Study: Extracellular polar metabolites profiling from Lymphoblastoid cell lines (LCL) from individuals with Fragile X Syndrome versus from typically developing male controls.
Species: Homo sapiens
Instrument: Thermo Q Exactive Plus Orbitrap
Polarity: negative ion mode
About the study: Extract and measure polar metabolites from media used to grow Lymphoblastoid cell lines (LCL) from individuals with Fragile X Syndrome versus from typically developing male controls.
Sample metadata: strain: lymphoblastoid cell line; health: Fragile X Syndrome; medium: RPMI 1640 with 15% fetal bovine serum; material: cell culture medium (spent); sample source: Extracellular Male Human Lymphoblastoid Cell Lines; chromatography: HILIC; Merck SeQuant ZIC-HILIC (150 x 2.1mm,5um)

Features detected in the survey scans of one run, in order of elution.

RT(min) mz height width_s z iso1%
2.06 131.043 9.6e4 25 - -
2.06 160.070 9.5e4 41 - -
2.06 84.019 8.8e4 12 - -
2.06 106.043 6.9e4 7 - -
2.06 164.065 6.1e4 14 - -
2.06 151.070 5.8e4 15 - -
2.06 296.127 5.8e4 7 - -
2.06 119.048 5.4e4 9 - -
2.06 83.032 5.4e4 7 - -
2.06 121.003 5.2e4 6 - -
2.06 272.231 5.0e4 12 - -
2.06 311.223 4.9e4 12 - -
2.06 298.071 4.6e4 7 - -
2.06 179.093 4.5e4 7 - -
2.06 281.060 3.4e5 8 2 29
2.06 228.987 6.6e4 7 - -
2.06 415.216 4.5e4 6 - -
2.08 315.254 2.0e5 7 1 26
2.08 269.140 1.5e5 8 - -
2.08 239.060 1.5e5 13 - -
2.08 329.170 8.7e4 9 2 47
2.08 413.201 6.6e4 9 1 30
2.08 247.072 5.9e4 7 - -
2.08 313.239 5.6e4 17 - -
2.08 231.033 5.3e4 7 - -
2.08 82.953 4.4e4 9 - -
2.09 482.295 1.6e5 9 1 33
2.09 234.064 5.8e4 12 - -
2.09 255.631 5.5e4 9 - -
2.09 294.653 5.0e4 7 - -
2.09 616.472 4.7e4 13 1 35
2.11 185.154 2.3e5 12 - -
2.11 763.562 1.1e5 12 - -
2.11 219.175 6.2e4 10 - -
2.11 217.084 5.8e4 7 - -
2.11 279.630 9.2e4 7 - -
2.13 201.022 1.9e5 9 - -
2.13 151.039 1.3e5 6 - -
2.13 365.118 1.0e5 7 - -
2.13 501.217 9.8e4 8 1 29
